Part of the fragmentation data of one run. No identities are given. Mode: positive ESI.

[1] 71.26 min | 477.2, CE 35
Vs (60-100%): 459.3
S (25-60%): 321.3 405.0 449.2 477.2 403.0
M (5-25%): 435.3 443.5 389.2 271.1 347.1 169.0 285.1 419.2 460.3 289.1 273.3 292.2 261.0 433.3 332.2 456.8

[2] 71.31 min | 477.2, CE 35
Vs (60-100%): 321.2 459.4 433.6 458.7
S (25-60%): 417.3 441.5 414.8 430.8 445.7 345.1 297.4 249.4 461.4
M (5-25%): 332.2 339.0 307.2 403.3 353.5 434.7 289.2 143.0 379.5

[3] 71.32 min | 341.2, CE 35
Vs (60-100%): 325.2
W (0-5%): 307.1

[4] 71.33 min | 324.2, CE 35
Vs (60-100%): 268.1

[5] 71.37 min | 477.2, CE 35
Vs (60-100%): 459.2 458.3
S (25-60%): 433.3 391.2 321.1 431.2 441.8
M (5-25%): 450.4 277.1 468.7 329.3 335.1 403.2 351.3 339.1 399.3 385.0 431.8 255.2 387.5 259.5 246.9

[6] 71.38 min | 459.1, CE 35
Vs (60-100%): 321.1
S (25-60%): 427.3
M (5-25%): 441.3 399.2 440.4 329.1 412.8 316.9 295.2 181.1 225.1
W (0-5%): 424.2 401.5 459.2 251.0 395.9 327.2 293.2 428.1 397.4

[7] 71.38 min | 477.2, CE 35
Vs (60-100%): 460.3
M (5-25%): 459.5 461.3 463.1 433.2 297.0 361.2 321.3 248.3 429.2 434.3 432.4 332.2 457.4 439.8 155.1 441.6 393.1 308.4 270.0
W (0-5%): 384.1 450.3

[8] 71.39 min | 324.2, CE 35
Vs (60-100%): 268.1
W (0-5%): 212.1

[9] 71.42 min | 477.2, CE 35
Vs (60-100%): 460.3
S (25-60%): 459.3 450.5 340.1 431.9 324.5 442.4 407.4 420.1
M (5-25%): 436.3 265.2 297.1 322.1 439.2 321.0 398.6 433.1 361.5 397.3 377.4 332.2 370.5

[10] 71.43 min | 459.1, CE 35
Vs (60-100%): 321.2
S (25-60%): 427.1
M (5-25%): 401.1
W (0-5%): 413.5 269.1 423.4 239.0 383.3 440.4 191.2 441.2 459.0 265.1

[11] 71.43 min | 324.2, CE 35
Vs (60-100%): 268.1
W (0-5%): 212.0

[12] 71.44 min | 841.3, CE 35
Vs (60-100%): 389.1 475.1
S (25-60%): 337.2
M (5-25%): 781.2 329.2 811.3 283.1 589.8 823.8 615.2 315.1 274.2 234.0 291.3 369.4 266.9
W (0-5%): 609.3 339.2 729.6 437.0 782.3 268.1

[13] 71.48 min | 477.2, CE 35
Vs (60-100%): 460.3
S (25-60%): 405.1
M (5-25%): 459.2 339.2 433.6 414.6 461.3 432.1 297.1 348.1 174.8 269.1 316.0 420.5 364.7 419.0 298.0 446.3 312.0 374.3 332.1 315.1

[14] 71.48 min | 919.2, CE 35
Vs (60-100%): 287.1
S (25-60%): 288.1

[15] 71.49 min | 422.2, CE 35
Vs (60-100%): 380.2
S (25-60%): 376.2
M (5-25%): 381.2 318.1 377.2
W (0-5%): 363.3

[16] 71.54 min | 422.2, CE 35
Vs (60-100%): 380.2
M (5-25%): 376.2 381.3
W (0-5%): 318.3 377.2 363.2

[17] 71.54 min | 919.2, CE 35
Vs (60-100%): 287.1
S (25-60%): 288.1

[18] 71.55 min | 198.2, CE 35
Vs (60-100%): 82.9 97.0 106.9 80.9 69.0
S (25-60%): 95.0 121.0 180.1 110.9 92.9 152.0 128.1 99.9 114.0
M (5-25%): 125.1 78.8 71.1 170.0 109.0 71.9 163.1 66.9

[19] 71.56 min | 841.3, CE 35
Vs (60-100%): 475.1
S (25-60%): 389.1 315.2 781.3 283.1 811.2
M (5-25%): 306.1 805.3 423.1 751.4 274.2 822.4 339.1 823.3 515.3 709.5 329.4 761.1 269.2 707.4 290.9 605.1

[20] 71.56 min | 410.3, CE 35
Vs (60-100%): 290.3
M (5-25%): 291.4 392.3

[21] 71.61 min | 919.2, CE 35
Vs (60-100%): 287.0

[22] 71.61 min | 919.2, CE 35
Vs (60-100%): 287.0
M (5-25%): 288.1

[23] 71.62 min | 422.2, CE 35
Vs (60-100%): 380.2
M (5-25%): 376.2 381.4
W (0-5%): 363.3 318.2 377.2

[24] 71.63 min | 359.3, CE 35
Vs (60-100%): 341.2
M (5-25%): 323.2 251.0 342.2
W (0-5%): 265.2 247.1 359.0

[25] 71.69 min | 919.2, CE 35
Vs (60-100%): 287.0

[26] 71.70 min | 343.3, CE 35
Vs (60-100%): 325.2
W (0-5%): 307.2

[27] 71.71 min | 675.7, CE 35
Vs (60-100%): 422.2 657.0 495.4 550.5 632.5 639.4
S (25-60%): 629.9 447.1 658.5 546.7 405.1 587.3 641.3 212.9 295.1 385.2 642.9 647.2 450.3 400.9 527.0 543.1

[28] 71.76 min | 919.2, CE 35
Vs (60-100%): 287.1

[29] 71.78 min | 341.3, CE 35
Vs (60-100%): 325.3

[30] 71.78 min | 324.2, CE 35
Vs (60-100%): 268.1
W (0-5%): 212.1

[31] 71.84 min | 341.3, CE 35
Vs (60-100%): 325.2
W (0-5%): 307.2

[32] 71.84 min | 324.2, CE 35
Vs (60-100%): 268.1
W (0-5%): 212.1

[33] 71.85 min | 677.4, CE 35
Vs (60-100%): 455.1 485.2 596.4
S (25-60%): 645.0 487.5 579.1 621.3 325.2 560.0 472.2 658.3 497.3 342.2 581.3
M (5-25%): 257.2 623.3 659.8 364.0 367.3 531.2 495.1 483.1

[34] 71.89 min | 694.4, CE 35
Vs (60-100%): 676.6 394.4 497.3
S (25-60%): 675.8 353.4 573.3 637.4 267.1 390.7 522.9 606.2 544.6
M (5-25%): 659.5 613.1 548.4 531.2 335.2 416.2 425.7 261.3 679.5 407.5

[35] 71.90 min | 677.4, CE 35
Vs (60-100%): 659.0
S (25-60%): 605.2 653.8 577.5 511.2
M (5-25%): 658.1 613.6 632.6 579.3 587.0 309.4 647.6 383.1 591.2 603.2 645.4 651.2 283.3 543.4 240.2 340.9 617.4

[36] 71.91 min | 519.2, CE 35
Vs (60-100%): 459.1
S (25-60%): 251.0 267.1 501.4 191.0 245.1 367.2 208.9 487.0
M (5-25%): 483.2 395.3 427.1 399.1 335.2 407.1 387.2 307.1 339.1 430.2 439.9 323.6 197.0

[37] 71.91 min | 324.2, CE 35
Vs (60-100%): 268.1

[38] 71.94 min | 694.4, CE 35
Vs (60-100%): 676.2 497.2 394.2
S (25-60%): 335.4 677.2 395.2 619.3 658.8 353.3 575.9 648.5 398.0
M (5-25%): 614.4 606.3 198.1 460.2 340.5 694.5 439.2 634.1 455.2 325.0

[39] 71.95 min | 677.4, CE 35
Vs (60-100%): 659.1
S (25-60%): 586.6 632.3 519.1 622.9 645.3 385.1 597.7 411.4 658.0 618.9 392.9 489.2 505.5
M (5-25%): 605.3 450.5 305.1 591.4 523.4 479.4 317.5 531.3

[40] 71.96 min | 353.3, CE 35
Vs (60-100%): 261.1 335.3
S (25-60%): 243.2
M (5-25%): 279.2 177.1 163.1 311.9 173.1 263.2 295.0
W (0-5%): 307.2 321.0 336.3 233.2 135.0 317.4 149.0 137.0 159.0 205.2 187.1

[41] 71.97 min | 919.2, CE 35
Vs (60-100%): 287.0
S (25-60%): 288.0

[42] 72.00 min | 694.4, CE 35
Vs (60-100%): 394.3
S (25-60%): 353.3 497.2 676.2
M (5-25%): 624.5 593.9 666.2 544.4 659.4 616.7 596.5 677.0 395.5 663.3 413.2 502.3 581.9 460.3 479.2 494.5 214.1 554.3

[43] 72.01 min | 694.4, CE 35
Vs (60-100%): 677.5 658.7
S (25-60%): 649.2 694.4 667.6 671.9 295.3
M (5-25%): 659.4 433.1 353.5 489.2 660.1 548.4 354.9 391.2 299.3 579.8 491.2 643.6 475.4 481.0 405.9

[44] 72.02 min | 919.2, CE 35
Vs (60-100%): 287.0
S (25-60%): 288.1

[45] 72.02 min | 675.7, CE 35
Vs (60-100%): 657.0 265.1
S (25-60%): 658.2 572.2 631.0 460.5 561.3 305.4 459.1 555.2 632.1 427.3 483.2 543.2 239.3 349.4 423.4 577.8 371.1
M (5-25%): 412.3 205.0 600.1

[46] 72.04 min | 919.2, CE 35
Vs (60-100%): 287.0
M (5-25%): 288.0

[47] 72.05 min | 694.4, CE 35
Vs (60-100%): 605.6 311.4 401.0
S (25-60%): 365.0 533.1 659.5 337.2 404.1 449.6 677.3 407.3 406.1 461.4 264.3
M (5-25%): 527.2 489.1 635.6 393.1 686.4 353.1 336.5 320.9

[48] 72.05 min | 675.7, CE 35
Vs (60-100%): 657.8
S (25-60%): 365.3 640.5 409.4 528.1 656.9 645.4 613.2 514.2 375.3
M (5-25%): 599.0 647.3 495.5 199.0 539.2 401.3 427.3 467.4 227.4 518.1 476.2 443.4

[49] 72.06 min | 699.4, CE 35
Vs (60-100%): 537.4
M (5-25%): 538.3 421.2 365.1
W (0-5%): 347.1 681.1

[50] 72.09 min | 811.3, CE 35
Vs (60-100%): 751.2

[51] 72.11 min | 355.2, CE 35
Vs (60-100%): 337.3
M (5-25%): 313.8 162.9 331.6
W (0-5%): 319.3 243.0 327.2

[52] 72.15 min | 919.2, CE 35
Vs (60-100%): 287.1

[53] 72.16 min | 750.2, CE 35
Vs (60-100%): 283.2 731.8
S (25-60%): 415.2 637.6 289.0 552.3 624.2 670.0 688.7 573.1 503.3 369.0 635.1
M (5-25%): 358.1 675.3 390.4 606.3 621.2 713.6 269.0 659.2 585.8

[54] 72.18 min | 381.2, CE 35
Vs (60-100%): 363.3
M (5-25%): 364.3 308.4 291.1
W (0-5%): 345.0 335.2 366.1 251.1 319.2 219.0 237.0 360.8 323.0

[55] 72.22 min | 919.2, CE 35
Vs (60-100%): 287.1

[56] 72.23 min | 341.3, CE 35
Vs (60-100%): 325.2

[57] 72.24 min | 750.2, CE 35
Vs (60-100%): 731.7 543.1 371.3 681.7
S (25-60%): 703.6 447.4 733.9 501.4 267.1 660.3 466.2
M (5-25%): 732.6 617.2 618.3 603.4 360.1 419.3 633.2 709.3 689.8 477.8 676.3

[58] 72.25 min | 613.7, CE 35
Vs (60-100%): 595.2
S (25-60%): 569.5 403.1
M (5-25%): 433.2 395.1 511.2 609.2 596.4 517.7 424.7 346.1 552.6 441.1 568.1 373.3 579.1 311.1 419.2 537.0 271.1 598.3 572.4

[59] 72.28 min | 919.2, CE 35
Vs (60-100%): 287.0

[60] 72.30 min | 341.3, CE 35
Vs (60-100%): 325.2
W (0-5%): 307.2

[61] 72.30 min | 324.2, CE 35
Vs (60-100%): 268.1
W (0-5%): 212.0

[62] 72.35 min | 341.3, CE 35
Vs (60-100%): 325.2
W (0-5%): 307.2

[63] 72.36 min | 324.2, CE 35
Vs (60-100%): 268.1
W (0-5%): 212.1

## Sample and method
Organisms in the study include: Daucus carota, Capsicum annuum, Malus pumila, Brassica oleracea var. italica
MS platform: LTQ-FT (Thermo Fisher Scientific)
Sample: organism: Daucus carota; tissue: root; isolate: KDRI2022_SE62_KP004
Project: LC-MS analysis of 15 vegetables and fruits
